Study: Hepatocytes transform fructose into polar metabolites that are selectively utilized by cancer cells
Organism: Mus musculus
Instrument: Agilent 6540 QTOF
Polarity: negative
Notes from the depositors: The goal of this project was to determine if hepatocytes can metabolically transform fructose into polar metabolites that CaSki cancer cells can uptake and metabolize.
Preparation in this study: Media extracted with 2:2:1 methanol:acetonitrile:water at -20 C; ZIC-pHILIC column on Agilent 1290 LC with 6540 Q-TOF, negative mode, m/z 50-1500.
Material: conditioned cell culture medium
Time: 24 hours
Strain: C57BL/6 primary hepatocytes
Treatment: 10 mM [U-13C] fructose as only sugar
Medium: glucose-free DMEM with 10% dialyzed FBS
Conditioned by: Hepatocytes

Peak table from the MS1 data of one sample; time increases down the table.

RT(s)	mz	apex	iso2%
112	108.998	1.7e3	-
112	248.030	1.4e3	-
112	280.990	8.4e2	-
112	506.832	7.8e2	-
112	422.979	6.7e2	-
112	178.070	6.5e2	-
112	1084.586	6.1e2	-
113	644.751	7.6e2	-
114	117.026	1.7e3	-
114	544.979	8.0e2	-
114	135.946	7.1e2	-
114	750.713	6.2e2	-
115	874.663	5.8e2	-
115	103.998	5.8e2	-
116	311.174	9.6e2	-
116	1068.605	8.1e2	-
116	272.982	5.9e2	-
117	628.777	1.0e3	-
117	220.893	9.5e2	-
117	169.103	7.5e2	-
118	214.836	9.7e2	-
118	104.041	6.6e2	-
118	381.207	6.3e2	-
119	456.838	1.6e3	-
119	230.993	9.9e2	-
119	180.987	9.4e2	-
119	59.013	6.0e2	-
120	856.684	1.0e3	-
120	130.981	8.9e2	-
120	91.053	5.9e2	-
120	161.955	5.9e2	-
121	146.979	8.7e2	-
122	230.989	1.4e3	-
122	750.719	9.0e2	-
122	644.972	7.5e2	-
122	206.914	7.3e2	-
122	253.223	6.5e2	-
123	71.014	1.3e3	-
123	157.124	1.0e3	-
123	241.218	8.4e2	-
123	336.330	7.1e2	-
124	281.250	1.0e3	-
124	265.151	7.3e2	-
124	651.811	7.1e2	-
124	196.871	6.6e2	-
124	820.583	6.1e2	-
125	238.930	1.2e3	-
125	227.207	1.0e3	-
125	176.025	7.3e2	-
125	248.079	6.4e2	-
125	176.846	6.2e2	-
126	91.024	1.7e3	-
126	381.210	1.1e3	-
126	178.844	1.1e3	-
127	90.020	1.5e3	-
127	133.015	1.3e3	-
127	382.826	6.4e2	-
128	200.948	1.9e3	-
128	158.919	9.9e2	-
128	694.968	8.9e2	-
128	488.790	8.8e2	-
128	430.836	7.4e2	-
128	111.003	7.2e2	-
128	98.026	7.0e2	-
128	418.844	6.9e2	-
129	522.813	1.9e3	-
129	538.784	1.6e3	-
129	506.837	1.3e3	-
129	488.973	1.2e3	-
129	149.008	1.2e3	-
129	699.615	1.2e3	-
129	339.201	1.0e3	-
129	944.948	1.0e3	-
129	982.003	9.9e2	-
129	424.983	8.7e2	-
129	585.357	6.8e2	-
130	325.190	2.0e3	-
130	594.966	1.9e3	-
130	288.900	1.9e3	-
130	494.974	1.7e3	-
130	440.869	1.7e3	-
130	894.984	1.6e3	-
130	584.365	1.5e3	-
130	490.975	1.4e3	-
130	145.985	1.4e3	-
130	544.973	1.4e3	-
130	438.968	1.3e3	-
130	280.988	1.3e3	-
130	448.797	1.2e3	-
130	508.984	1.2e3	-
130	994.947	1.2e3	-
130	246.907	1.1e3	-
130	167.962	1.1e3	-
130	272.928	1.0e3	-
130	694.961	7.4e2	-
131	324.981	1.7e3	-
131	98.967	1.7e3	-
131	644.962	1.5e3	-
131	225.161	1.3e3	-
131	490.966	1.2e3	-
131	185.082	1.1e3	-
131	794.957	1.0e3	-
131	593.962	6.7e2	-
132	118.004	9.2e2	-
132	68.997	9.1e2	-
133	58.030	1.7e3	-
133	241.003	1.4e3	-
133	157.080	1.3e3	-
134	389.071	1.3e3	-
135	417.078	1.5e3	-
135	127.004	9.3e2	-
135	280.106	6.9e2	-
136	461.042	1.6e3	-
136	292.104	1.5e3	-
136	238.979	1.4e3	-
136	439.060	1.3e3	-
136	689.180	9.1e2	-
136	411.047	8.9e2	-
136	186.043	8.7e2	-
136	607.002	6.5e2	-
137	190.050	2.0e3	-
137	477.017	1.2e3	-
137	455.037	1.1e3	-
137	688.948	7.0e2	-
137	501.028	6.8e2	-
138	337.143	9.3e2	-
138	342.600	8.5e2	-
138	361.133	6.6e2	-
138	582.984	6.3e2	-
138	381.202	5.8e2	-
139	117.049	1.4e3	-
139	277.068	1.2e3	-
139	340.904	8.1e2	-
140	135.949	1.1e3	-
140	456.836	6.7e2	-
141	145.076	1.1e3	-
141	250.036	1.1e3	-
141	387.179	1.0e3	-
141	146.978	8.8e2	-
142	437.221	1.1e3	-
142	238.983	9.1e2	-
142	260.889	8.4e2	-
142	479.197	7.1e2	-
143	117.960	1.0e3	-
143	178.845	5.9e2	-
144	408.112	1.4e3	-
144	348.875	1.1e3	-
144	262.069	1.0e3	-
144	145.982	1.0e3	-
144	133.016	9.5e2	-
144	281.253	8.6e2	-
144	98.026	6.0e2	-
144	424.985	5.7e2	-
145	426.841	1.2e3	-
145	482.356	8.9e2	-
145	371.063	7.4e2	-
146	98.966	7.7e2	-
146	762.608	6.6e2	-
147	129.021	8.2e2	-
147	281.253	7.2e2	-
147	206.915	6.4e2	-
147	143.110	6.4e2	-
147	121.997	5.7e2	-
148	456.834	1.0e3	-
148	196.944	8.3e2	-
148	238.931	7.1e2	-
148	461.903	6.3e2	-
149	456.843	8.0e2	-
149	161.954	8.0e2	-
149	282.111	6.5e2	-
150	366.847	9.1e2	-
150	172.959	8.6e2	-
150	428.848	7.5e2	-
150	174.058	6.9e2	-
150	461.897	6.9e2	-
150	127.898	6.5e2	-
150	139.008	5.7e2	-
151	135.946	1.1e3	-
151	237.128	8.5e2	-
151	401.125	7.1e2	-
151	203.872	5.9e2	-
152	146.978	8.5e2	-
152	196.940	8.3e2	-
152	206.050	8.2e2	-
152	554.756	6.3e2	-
152	191.003	6.0e2	-
153	150.095	9.9e2	-
153	256.096	7.3e2	-
153	180.045	6.6e2	-
154	538.987	8.6e2	-
154	538.785	8.1e2	-
154	264.003	7.5e2	-
154	58.028	7.0e2	-
154	438.968	5.7e2	-
155	117.051	1.2e3	-
155	391.064	9.6e2	-
155	744.952	6.4e2	-
155	143.037	5.7e2	-
156	294.185	1.0e3	-
156	699.612	9.8e2	-
156	457.071	9.6e2	-
156	216.060	7.8e2	-
156	95.060	7.0e2	-
156	257.938	6.9e2	-
156	638.950	6.5e2	-
157	153.052	1.6e3	-
157	204.071	1.5e3	-
157	454.323	1.3e3	-
157	145.076	9.9e2	-
157	501.031	9.2e2	-
157	763.603	6.3e2	-
157	388.972	6.1e2	-
158	201.059	2.0e3	-
158	153.055	1.3e3	-
158	762.611	1.2e3	-
158	479.052	1.1e3	-
158	281.255	6.5e2	-
158	554.961	5.9e2	-
159	517.008	9.4e2	-
159	340.908	6.6e2	-
159	725.203	6.4e2	-
159	196.869	6.0e2	-
160	703.219	1.7e3	-
160	342.105	1.4e3	-
160	473.045	1.3e3	-
160	416.843	8.6e2	-
160	212.836	8.3e2	-
160	237.130	8.1e2	-
160	240.998	6.3e2	-
161	411.046	1.2e3	-
161	273.127	9.1e2	-
161	169.099	7.8e2	-
162	130.051	1.1e3	-
162	594.968	1.0e3	-
162	237.127	7.1e2	-
163	221.014	1.2e3	-
163	115.009	1.2e3	-
163	135.950	1.1e3	-
164	188.980	1.9e3	-
164	346.875	1.7e3	-
164	160.064	1.3e3	-
164	329.100	5.9e2	-
164	578.993	5.8e2	-
165	330.905	7.0e2	-
166	173.008	1.7e3	-
166	687.208	8.7e2	-
166	448.795	8.0e2	-
166	133.033	7.3e2	-
166	222.019	5.9e2	-
167	185.077	1.9e3	-
167	667.198	1.3e3	-
167	180.060	9.1e2	-
167	276.037	8.6e2	-
167	342.829	6.7e2	-
167	343.103	6.6e2	-
167	338.970	6.3e2	-
167	184.075	6.2e2	-
167	194.873	6.2e2	-
168	176.022	1.1e3	-
168	150.098	1.1e3	-
168	212.840	6.4e2	-
169	442.116	1.8e3	-
169	200.944	1.7e3	-
169	227.209	7.2e2	-
169	437.809	6.3e2	-
170	132.029	2.1e3	-
170	161.955	1.1e3	-
170	383.107	9.7e2	-
171	224.026	1.4e3	-
171	298.163	7.0e2	-
172	562.878	1.9e3	-
172	292.142	1.1e3	-
172	379.100	1.0e3	-
172	294.179	6.9e2	-
173	102.995	1.1e3	-
173	205.867	7.0e2	-
173	295.158	6.9e2	-
173	111.002	6.1e2	-
174	117.050	1.4e3	-
174	206.917	7.2e2	-
175	428.841	1.0e3	-
175	432.820	9.1e2	-
175	301.060	8.3e2	-
175	178.846	7.7e2	-
175	488.788	7.2e2	-
175	763.610	6.6e2	-
175	288.112	6.2e2	-
175	115.078	6.1e2	-
175	416.849	6.0e2	-
176	145.980	1.3e3	-
176	304.072	1.1e3	-
176	150.095	1.1e3	-
176	328.907	9.2e2	-
176	490.972	8.4e2	-
176	143.110	6.5e2	-
177	350.123	9.9e2	-
177	228.940	9.4e2	-
177	227.204	9.2e2	-
177	158.995	8.2e2	-
177	382.824	7.2e2	-
177	444.200	6.2e2	-
177	98.965	6.2e2	-
178	135.950	1.1e3	-
178	281.114	1.1e3	-
178	304.875	7.1e2	-
179	244.917	1.8e3	-
180	119.036	1.5e3	-
180	117.961	1.2e3	-
180	178.843	6.5e2	-
180	196.867	6.1e2	-
181	200.944	1.8e3	-
181	179.046	1.1e3	-
181	167.055	7.3e2	-
181	244.104	7.0e2	-
181	339.199	6.3e2	-
181	104.001	5.9e2	-
182	238.978	1.0e3	-
182	196.940	8.6e2	-
183	145.082	8.3e2	-
183	237.128	8.1e2	-
183	448.795	8.1e2	-
183	461.902	7.6e2	-
183	210.049	7.4e2	-
183	133.017	6.8e2	-
184	256.239	1.7e3	-
184	149.046	1.2e3	-
184	107.935	6.5e2	-
185	494.978	1.0e3	-
186	256.242	1.5e3	-
186	105.939	9.7e2	-
186	651.804	5.8e2	-
187	308.113	2.0e3	-
187	117.962	1.1e3	-
187	328.910	1.0e3	-
187	381.207	6.2e2	-
188	294.185	9.6e2	-
188	594.969	8.5e2	-
188	116.036	7.7e2	-
188	238.931	7.4e2	-
188	377.924	7.3e2	-
188	644.968	6.6e2	-
188	393.899	5.8e2	-
189	271.960	1.8e3	-
189	140.983	1.2e3	-
189	302.005	1.0e3	-
189	894.946	5.9e2	-
189	178.847	5.7e2	-
190	155.013	1.2e3	-
191	118.005	6.2e2	-
192	342.602	1.5e3	-
192	287.933	1.2e3	-
192	323.026	9.3e2	-
192	438.968	8.3e2	-
192	460.945	6.8e2	-
192	167.055	6.2e2	-
192	288.977	6.0e2	-
193	741.009	6.0e2	-
194	280.990	8.3e2	-
194	127.897	8.1e2	-
194	506.002	6.5e2	-
195	338.998	1.6e3	-
195	234.004	1.5e3	-
195	321.134	1.2e3	-
195	619.074	1.1e3	-
195	227.207	8.6e2	-
195	603.095	6.5e2	-
195	886.035	6.2e2	-
195	210.990	5.9e2	-
196	339.125	1.2e3	-
196	422.226	1.1e3	-
196	452.069	1.1e3	-
196	770.099	1.0e3	-
196	243.067	8.5e2	-
196	191.026	7.7e2	-
196	214.026	6.1e2	-
196	302.040	5.9e2	-
196	1053.031	5.7e2	-
197	687.206	1.4e3	-
197	230.993	1.3e3	-
197	786.072	1.0e3	-
197	203.872	7.5e2	-
197	1188.089	7.1e2	-
197	1204.056	6.4e2	-
197	340.914	5.9e2	-
197	719.029	5.7e2	-
198	613.064	2.0e3	-
198	375.120	2.0e3	-
198	748.113	1.5e3	-
198	324.982	1.4e3	-
198	484.022	1.4e3	-
198	332.996	1.3e3	-
198	780.063	9.8e2	-
198	931.088	9.8e2	-
198	899.142	9.6e2	-
198	732.145	8.4e2	-
198	1066.138	7.5e2	-
198	1037.056	6.9e2	-
198	802.045	6.7e2	-
198	164.016	6.6e2	-
198	218.973	6.3e2	-
